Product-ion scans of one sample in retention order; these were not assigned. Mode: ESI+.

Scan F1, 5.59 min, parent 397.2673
<productMz>174.1176 186.1086 190.1044 193.1044 194.1169 212.1232 214.2498 215.1159 215.2550 219.1748 219.2139 226.1380 227.1347 230.1253 233.1278 236.1106 237.1249 239.0904 241.1718 243.1218 250.1474 251.1364 252.1412 254.1339 256.1716 267.1223 275.1378 277.1902 283.1640 297.2556 301.1922 315.2049 333.2150 334.2050 366.2228 393.3020</productMz>
<y>59 63 62 69 58 214 113 79 77 74 66 78 89 97 363 321 108 60 67 65 58 999 167 86 65 67 75 99 554 66 208 220 215 62 95 64</y>

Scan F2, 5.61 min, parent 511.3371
<productMz>173.0908 195.0274 215.0858 227.0896 231.1174 232.1211 236.1478 241.0835 249.1839 292.2575 321.2240 339.2308 353.1618 365.2281 383.1804 418.1483 430.1746 432.2719 435.0700 437.1788 442.4794 456.3135 467.3500 468.3372 478.3597 479.3760 480.1610 492.2000 494.3449 496.3585 497.3004 508.3808 509.2717 509.3146 509.3749 511.3356</productMz>
<y>54 47 38 39 50 47 520 65 38 38 42 54 51 42 38 37 38 42 38 42 60 40 269 70 94 40 41 46 82 348 54 302 45 87 206 999</y>

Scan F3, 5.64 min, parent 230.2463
<productMz>171.0062 172.1048 212.2342 213.1089 230.2441</productMz>
<y>87 111 270 100 999</y>

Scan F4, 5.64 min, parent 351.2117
<productMz>173.0438 179.1420 187.1486 191.1429 197.1308 201.1640 213.1275 214.0858 224.1547 227.1760 228.0570 228.1837 229.1907 243.2108 244.2182 245.0805 253.1097 253.1374 253.1918 254.1960 259.0688 269.0917 271.2036 272.2099 288.0936 289.1753 292.1575 295.1254 300.2059 302.2177 317.2371 332.2163 333.1833 334.2039 349.1659 351.2112</productMz>
<y>63 75 67 91 238 105 61 56 79 113 55 80 56 201 55 90 56 60 429 141 61 72 999 97 56 104 57 75 59 67 81 71 61 67 58 274</y>

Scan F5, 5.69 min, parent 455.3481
<productMz>175.1566 176.1536 189.1261 189.1632 197.1301 201.1619 203.1755 205.1206 215.1777 217.1897 225.1559 227.1798 229.1879 233.1525 234.1464 235.1261 253.1543 255.1831 255.2163 268.1739 284.1823 285.2225 315.2296 343.0075 361.0197 379.0306 380.0305 383.2346 387.2525 409.3455 420.2390 437.3401 438.2417 438.3456 439.2815 439.3264</productMz>
<y>222 271 230 343 285 754 844 212 318 271 226 245 298 234 212 228 224 267 232 240 224 265 308 306 999 567 267 275 206 373 237 292 300 249 271 240</y>

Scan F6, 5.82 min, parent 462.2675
<productMz>173.0797 174.0813 199.0972 211.1314 217.1049 218.1092 255.1583 256.1624 273.1737 345.1533 346.1591 401.2129 445.2413 446.2443</productMz>
<y>451 65 73 128 873 100 693 115 34 528 50 112 999 227</y>

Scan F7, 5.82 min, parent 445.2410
<productMz>173.0794 174.0894 179.1074 191.1059 199.0990 203.0650 211.1279 217.1054 218.1155 221.0758 229.1911 255.1566 256.1632 273.1648 345.1517 346.1535 393.3104 401.2229 429.3324 445.2415</productMz>
<y>715 51 33 70 121 43 72 999 66 56 37 599 89 51 250 31 36 61 51 353</y>

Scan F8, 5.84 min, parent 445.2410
<productMz>173.0808 174.0843 183.1112 185.1347 187.1545 193.0950 199.0932 199.1454 211.1303 212.1325 213.1440 214.1707 217.1060 218.1095 221.0802 224.1562 229.2007 236.1746 255.1563 256.1603 268.1880 269.1823 273.1708 273.2043 275.2059 287.2007 293.1812 345.1486 393.3133 397.2267 401.2094 407.3239 427.2230 429.3293 443.2872 445.2405</productMz>
<y>570 144 33 75 56 53 112 32 121 41 35 60 999 128 34 34 58 36 701 130 43 57 108 33 33 73 34 200 36 37 94 42 42 51 34 395</y>

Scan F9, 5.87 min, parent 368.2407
<productMz>172.1156 174.0896 176.1034 188.1085 189.1246 190.1204 190.1617 197.1316 200.0724 202.0859 202.1284 203.0872 206.1160 212.0988 216.1018 218.1120 220.0963 220.1300 222.1466 224.0652 231.1990 234.1113 242.1575 243.1042 247.1131 250.9539 258.1811 267.1758 268.1693 276.1948 277.1951 286.1732 295.1034 304.1867 305.1954 351.1755</productMz>
<y>40 169 142 44 54 129 37 49 52 262 39 76 145 39 78 50 999 106 48 46 48 53 43 36 34 35 51 95 139 562 50 90 37 193 84 43</y>

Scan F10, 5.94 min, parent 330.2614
<productMz>189.1259 192.0954 193.1528 199.1563 205.0863 207.1167 215.1016 217.1028 220.0976 225.1299 227.0660 229.0758 234.1943 235.1305 246.0687 248.0811 249.1137 253.0809 257.0005 257.1596 261.2235 263.1263 267.2120 271.2056 276.2278 277.2027 281.1514 284.0920 285.2177 295.2014 296.2107 311.2221 313.2188 313.3167 314.2357 315.0781</productMz>
<y>180 145 152 183 119 213 187 137 211 291 110 141 158 137 163 108 126 108 125 145 108 137 187 108 123 121 150 125 436 385 225 145 999 163 161 128</y>

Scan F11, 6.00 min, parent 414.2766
<productMz>237.1258 238.1310 315.1711 316.1774</productMz>
<y>999 150 498 117</y>

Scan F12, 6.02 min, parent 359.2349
<productMz>173.0564 189.0577 237.0426 244.1110 255.0619 273.0838 278.1864 285.2228 286.0608 290.0944 300.0750 301.0749 303.0594 305.1097 313.0627 313.2169 314.0553 315.0662 316.0723 317.0922 318.0936 325.0781 326.0788 328.0729 329.0689 330.0860 331.0612 333.1166 343.0937 344.0933 345.0903 346.0798 346.2668 347.0846 357.2178 359.2380</productMz>
<y>7 7 7 24 13 11 11 8 15 12 12 27 10 11 7 30 63 66 16 12 16 11 16 21 118 58 15 18 49 57 7 54 7 12 24 999</y>

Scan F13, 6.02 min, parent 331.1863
<productMz>169.0954 172.0787 181.1047 185.1455 202.0714 205.0951 207.0026 208.0713 209.1561 211.1413 217.0910 219.0890 226.1592 233.0482 233.1082 233.1907 235.0010 245.0918 247.1009 268.2151 268.2607 269.2640 270.2670 271.3091 272.0742 285.0728 286.0706 293.1886 296.2072 300.2224 301.1135 313.2174 314.0756 314.2214 317.0750 329.0953</productMz>
<y>84 55 57 69 70 63 83 60 79 64 98 49 82 48 52 158 159 79 48 61 999 399 77 63 97 55 68 48 71 69 48 428 255 92 135 77</y>

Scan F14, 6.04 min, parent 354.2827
<productMz>172.0944 177.1241 179.1078 189.1606 190.1600 199.1472 201.1256 201.1624 210.1799 211.1449 213.1694 217.1629 219.0926 221.1231 233.1854 243.2059 244.2153 245.2270 246.2335 247.2303 255.2089 256.2189 257.1418 263.1987 273.2179 274.2236 275.1163 287.1614 291.2292 294.2109 301.2173 302.2168 309.2160 319.1416 319.2267 339.1826</productMz>
<y>59 66 103 103 70 126 82 123 87 55 59 85 164 63 60 106 54 999 241 97 376 89 61 48 527 155 64 49 320 60 123 62 57 68 111 70</y>

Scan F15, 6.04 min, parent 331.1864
<productMz>177.0833 183.1194 187.1084 189.0920 190.1265 191.1357 199.1452 208.1320 211.1095 215.1451 219.0473 229.0695 233.1909 239.1219 239.1825 240.0925 242.0910 247.1286 253.1997 255.0932 257.0644 261.2341 268.2623 269.2649 285.0788 288.1080 300.0866 303.0557 313.0656 313.2196 314.0757 314.2052 314.2255 315.0751 317.0645 329.1962</productMz>
<y>80 94 96 76 114 66 138 68 89 179 144 84 104 69 73 101 68 72 101 116 48 154 999 78 126 85 60 149 112 57 131 57 69 96 50 178</y>

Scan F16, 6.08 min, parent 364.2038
<productMz>175.1110 195.1156 197.1833 199.1470 201.1329 217.0923 221.1207 225.0399 228.0980 230.0956 230.1225 231.1008 241.1408 243.1055 244.1076 245.1156 246.1271 255.1772 256.1036 270.1266 272.1427 273.0722 273.1427 275.1302 285.2414 290.1812 303.0610 303.2521 330.0794 333.0336 345.2032 346.2358 353.2075 355.1576 362.1872 364.2026</productMz>
<y>16 16 11 11 12 15 16 11 17 54 15 17 13 69 49 35 50 11 12 16 202 10 67 13 12 11 10 13 25 11 11 11 12 10 115 999</y>

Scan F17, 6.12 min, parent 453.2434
<productMz>173.1325 183.0139 189.1633 199.1576 213.0452 217.1580 225.1683 237.0552 239.1718 243.1034 267.2528 279.1704 295.1255 307.1176 307.2188 308.1196 309.1246 323.1107 324.1218 325.1957 339.1378 340.1464 346.2440 353.2005 354.1615 358.2397 389.3183 411.1951 416.2940 420.1980 421.2234 423.2130 435.3264 437.3398 451.2220 453.2454</productMz>
<y>29 33 92 30 31 35 31 30 51 43 33 33 30 98 34 50 33 102 48 41 356 36 34 33 32 30 36 33 34 64 49 32 49 36 35 999</y>

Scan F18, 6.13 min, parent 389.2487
<productMz>169.9876 178.1196 179.1005 184.0694 184.1274 185.1092 196.0849 198.1286 201.1563 209.1133 211.1039 215.1253 217.1314 223.0690 225.1118 230.0445 237.1602 239.1251 251.2044 255.1680 260.1079 269.1265 269.2030 277.1165 277.1854 283.2260 287.1336 295.2353 299.8374 317.1998 324.0568 324.2312 333.2487 351.1820 374.1562 389.2495</productMz>
<y>16 11 11 11 12 10 12 13 15 18 15 101 13 14 13 15 16 19 14 11 9 9 9 12 10 9 14 11 10 9 11 9 10 10 17 999</y>

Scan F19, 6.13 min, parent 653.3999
<productMz>185.1343 243.0377 291.2003 301.2130 303.0973 307.2251 331.1928 333.2009 337.1041 337.2340 351.2502 353.8107 354.0517 357.2166 359.2218 371.2175 381.1881 381.2633 392.2915 399.3186 404.1263 419.3262 427.3487 437.3375 438.3417 450.2571 455.3498 456.3517 473.3622 476.6679 491.2868 577.3529 636.3906 651.3184 651.3862 653.4017</productMz>
<y>43 50 63 39 45 39 54 50 46 90 103 51 45 41 60 76 55 79 41 40 40 66 45 116 74 40 148 86 55 45 45 46 43 51 42 999</y>

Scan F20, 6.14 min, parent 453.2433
<productMz>175.1461 178.0928 183.1183 185.1301 187.1523 197.1349 201.1586 203.1358 203.1774 205.1595 209.0602 217.1409 225.1652 227.1791 231.1316 231.1734 233.0879 239.1509 240.1411 255.1713 261.1870 302.1104 307.1052 323.1096 329.0552 331.1568 338.1263 339.1421 340.1427 341.1460 353.2035 380.2542 383.0968 420.1984 421.2307 453.2455</productMz>
<y>44 43 38 72 94 41 91 56 54 42 40 39 42 40 42 37 42 40 41 39 40 49 148 67 43 55 42 428 98 51 41 42 40 64 99 999</y>

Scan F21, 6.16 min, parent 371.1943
<productMz>165.0907 175.0173 176.0342 194.1148 201.0879 203.0280 211.0920 213.1259 217.0480 233.1947 235.0950 238.8809 242.1612 243.0499 247.1247 248.1271 249.1461 253.1984 256.1772 256.2101 266.0603 267.0635 268.0716 274.2130 279.0791 280.2207 285.1013 294.2398 295.1882 312.1624 315.1412 333.0972 333.1745 335.2134 341.0602 369.1907</productMz>
<y>81 76 106 77 74 100 89 109 72 84 78 73 83 106 95 78 69 95 72 87 999 245 90 72 75 79 90 98 74 80 105 74 127 235 70 145</y>

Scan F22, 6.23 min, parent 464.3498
<productMz>177.0948 186.1328 191.1007 191.1235 197.0577 200.1487 203.1781 211.1431 215.1049 219.1368 221.1568 225.0921 225.1214 225.1606 227.1416 227.1737 229.2032 235.2034 252.1787 259.1612 282.0834 285.1746 292.2567 303.0929 315.1605 378.1824 379.1890 379.3362 391.3199 417.2590 432.3261 433.3284 445.0390 445.2083 447.2971 464.3488</productMz>
<y>14 9 8 10 8 10 9 14 10 8 9 8 8 11 9 15 9 11 9 8 8 8 10 11 11 9 12 15 8 9 110 17 9 8 10 999</y>

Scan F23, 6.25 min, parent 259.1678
<productMz>168.0767 176.0639 185.1075 186.1349 187.1544 190.0708 190.0916 199.1477 200.1897 201.1007 205.1040 208.1245 211.1505 213.1196 213.1654 215.0372 217.0893 217.1497 218.0970 230.0887 232.1089 233.1008 242.0944 244.0701 257.2883</productMz>
<y>100 165 185 221 125 132 132 129 106 129 117 156 149 96 235 204 999 67 199 192 467 117 88 70 142</y>

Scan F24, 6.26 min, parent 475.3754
<productMz>173.1309 175.1476 183.1083 187.1493 189.1657 190.1624 191.1767 201.1247 201.1585 203.1470 203.1751 205.1552 206.1606 217.1591 217.1934 219.1724 223.1438 235.1471 235.1699 258.1663 269.1227 270.1511 271.2464 273.2233 281.2215 325.1764 333.1731 409.3378 421.3456 439.3553 440.3586 455.3593 456.3099 457.3587 458.3680 475.3801</productMz>
<y>290 282 347 342 357 249 460 199 315 252 672 267 302 999 295 689 188 226 269 221 176 267 277 232 211 224 236 287 264 612 305 315 193 728 393 755</y>

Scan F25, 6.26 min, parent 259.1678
<productMz>168.0910 176.1147 180.0252 185.1321 193.1021 201.1711 213.1049 217.0871 218.0910 232.1095 257.0272</productMz>
<y>151 149 167 136 178 202 229 999 145 380 163</y>

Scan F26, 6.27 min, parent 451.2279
<productMz>191.1414 197.1326 201.1303 203.1418 219.1420 237.1546 256.2184 264.1115 275.0773 295.2274 297.1864 353.2440 354.2477 355.2468 365.6825 367.1788 369.1919 379.1659 393.2640 448.3264 451.2261</productMz>
<y>13 7 6 15 9 5 5 6 5 5 8 119 24 7 5 6 6 9 5 6 999</y>

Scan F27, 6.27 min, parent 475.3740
<productMz>173.0945 184.1208 185.1298 189.1613 191.0827 191.1071 191.1772 195.1130 199.1501 215.1779 217.1563 225.1267 227.0581 227.1785 229.1606 229.1884 239.1209 264.1243 265.1534 269.1505 273.1693 281.2393 288.2306 298.1791 306.2780 311.2292 337.2704 338.2760 343.2122 376.1711 387.2807 423.2911 427.3630 439.3541 457.3555 475.3772</productMz>
<y>130 128 236 176 156 113 315 194 211 328 288 130 222 122 140 112 211 138 377 116 166 112 204 195 523 117 999 204 189 112 152 116 128 185 172 322</y>

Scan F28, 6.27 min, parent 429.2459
<productMz>179.1042 183.0978 185.1295 201.1080 211.1209 214.1324 217.0078 217.1900 220.2088 229.0572 229.1259 229.1457 239.1305 246.1117 269.1512 274.1531 275.0987 277.1474 287.1620 297.2140 297.2381 303.1171 311.2153 320.1308 327.0961 343.1599 346.1601 347.1672 349.1902 350.1865 365.1868 397.1338 405.1533 409.3691 410.3761 411.2869</productMz>
<y>148 203 165 141 200 194 153 139 167 200 163 143 151 193 138 189 158 191 148 156 150 203 163 141 184 143 490 275 218 999 225 162 175 144 148 205</y>

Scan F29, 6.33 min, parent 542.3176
<productMz>169.0446 183.1158 184.1348 199.1587 201.1224 207.1404 220.1740 236.1551 240.0660 250.1450 255.1311 258.1102 261.2070 265.1557 269.1647 273.1387 274.0897 283.1772 289.1641 290.0887 301.1718 315.2044 316.2218 337.2742 363.2410 371.0958 429.3482 434.3680 439.2365 483.2453 484.2506 485.2557 493.0420 525.2960 525.4016 542.3185</productMz>
<y>40 39 42 37 38 47 61 39 48 41 39 51 58 57 56 42 42 47 52 38 58 42 45 78 37 43 59 37 44 999 147 103 44 39 45 69</y>

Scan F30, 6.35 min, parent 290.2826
<productMz>173.0397 185.1290 191.1443 192.9586 197.0537 198.2202 199.1417 199.2271 207.1372 216.1492 228.9728 231.1730 233.1530 237.1487 240.0973 245.2245 248.2383 249.1789 250.1893 253.1455 260.0639 265.1365 290.2811</productMz>
<y>56 81 62 168 85 999 58 156 98 107 51 84 80 64 71 99 95 153 145 61 86 68 979</y>

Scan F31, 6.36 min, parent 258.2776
<productMz>178.0799 192.0611 193.1047 217.0962 228.9753 240.2668 244.1807 256.1266 258.2762</productMz>
<y>111 140 192 71 67 539 60 44 999</y>

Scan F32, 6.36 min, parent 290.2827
<productMz>173.1308 178.1231 181.0455 189.0443 198.2200 199.2196 203.0048 211.0618 215.1484 218.1108 228.1792 229.1094 230.0793 231.0986 249.1848 255.1621 259.1373 263.1353 271.1993 272.1610 275.1978 279.0856 288.2581 290.2797</productMz>
<y>61 91 61 69 569 54 90 53 48 95 49 47 78 80 86 127 37 64 54 66 46 57 98 999</y>

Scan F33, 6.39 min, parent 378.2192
<productMz>184.0701 196.1080 203.1048 216.0888 228.0926 230.0927 232.1138 243.1040 244.1106 245.1168 246.1258 258.1281 272.1402 286.1570 287.1571 376.2034 378.2190</productMz>
<y>19 17 15 15 38 90 35 14 257 89 60 18 55 173 22 453 999</y>

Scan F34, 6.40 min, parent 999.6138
<productMz>187.1459 189.1628 191.1416 201.1624 203.1762 233.1512 235.1327 247.1716 283.1881 391.2954 392.3009 393.3076 405.2770 407.2884 409.3067 410.3089 417.2749 419.2894 423.2838 435.2850 436.2890 437.3034 438.3057 439.3154 451.2810 453.2985 454.2993 455.3112 456.3164 463.2765 465.2947 471.3102 481.2923 482.2964 499.3055 543.3968</productMz>
<y>92 101 109 205 142 90 353 91 73 385 118 126 86 80 196 84 88 211 75 381 100 999 308 168 128 384 115 415 90 88 108 130 346 159 74 93</y>

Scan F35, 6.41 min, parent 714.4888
<productMz>169.1044 184.0719 203.1088 235.1330 249.1465 253.1929 255.2112 257.1471 271.2070 279.1065 285.2211 299.2011 300.2011 303.1617 303.2360 315.1266 315.2042 317.2093 331.1486 331.2279 364.2166 365.2293 366.2638 367.2713 369.2530 371.2188 372.2202 373.2246 387.1786 391.1536 393.1745 422.1715 449.1617 530.2560 694.3859 712.5007</productMz>
<y>94 82 66 110 84 246 119 85 204 71 75 978 159 66 116 77 67 66 82 159 116 473 114 105 74 999 217 123 71 73 69 72 89 67 80 69</y>

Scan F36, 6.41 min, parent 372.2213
<productMz>175.1086 181.1536 187.1416 191.1453 199.1458 202.1536 203.0513 223.0731 224.1440 231.0789 233.0302 237.1482 238.0762 238.1646 241.0633 242.1563 244.1150 245.2222 264.0882 266.0633 267.0581 268.1049 268.2009 286.1547 290.1602 290.1807 298.0050 307.2552 315.1280 326.2577 338.1229 339.2048 343.6678 370.2236 370.2478 372.2239</productMz>
<y>207 83 89 112 169 100 82 145 174 198 116 103 144 131 95 104 79 95 125 784 181 85 95 104 77 141 88 106 254 95 136 97 150 122 124 999</y>

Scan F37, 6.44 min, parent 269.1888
<productMz>173.1381 184.0849 185.1283 191.0830 194.1008 209.1258 210.1345 211.1423 215.0740 227.1727 230.1373 252.0581 253.1872 267.0814</productMz>
<y>449 319 490 408 361 568 999 396 408 479 402 579 236 343</y>

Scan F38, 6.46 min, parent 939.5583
<productMz>181.1075 209.1107 229.0862 243.1564 244.1605 247.0905 278.2090 295.2664 313.2739 314.2726 315.2668 369.0981 369.1908 391.2429 406.0782 410.2361 419.2420 428.1506 437.3411 459.2433 481.3866 482.3909 489.3566 493.1848 523.7537 525.3078 540.3011 565.4103 602.2472 637.2800 641.4214 727.4689 777.4930 907.5413 908.5222 939.5504</productMz>
<y>83 81 81 999 188 166 73 76 678 189 76 83 85 92 75 75 82 91 95 72 708 101 87 77 74 75 89 219 76 84 75 172 106 72 81 453</y>

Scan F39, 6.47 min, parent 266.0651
<productMz>167.9907 168.9855 170.0044 179.9928 190.1196 191.0826 202.0710 203.1803 204.0914 210.0986 211.0367 211.1409 215.0088 216.0927 229.1073 231.0714 236.0398 248.0583 255.0924 264.1182</productMz>
<y>993 999 231 818 618 269 699 606 731 425 524 662 618 456 756 381 575 418 381 524</y>

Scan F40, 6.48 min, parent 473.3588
<productMz>174.1367 175.1461 181.0015 185.1252 187.1453 191.1774 199.1551 201.1616 203.1722 204.1770 205.1593 206.1577 211.1336 219.1759 229.1485 229.2121 236.1439 237.1550 241.1889 253.1933 258.1076 266.2507 271.2010 289.2112 291.2180 306.1856 319.2243 322.2102 408.3536 425.3328 435.3288 437.3407 453.3380 455.3304 471.3530 473.3593</productMz>
<y>403 389 798 450 825 425 530 999 351 362 673 317 331 560 823 386 420 494 478 362 397 552 353 342 406 328 367 417 326 464 428 356 351 560 431 411</y>

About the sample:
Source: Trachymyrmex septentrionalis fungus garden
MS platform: maXis
Sample: material: fungus garden; extract: dichloromethane/methanol; method: C18 reversed phase, ESI, maXis Q-TOF
Title: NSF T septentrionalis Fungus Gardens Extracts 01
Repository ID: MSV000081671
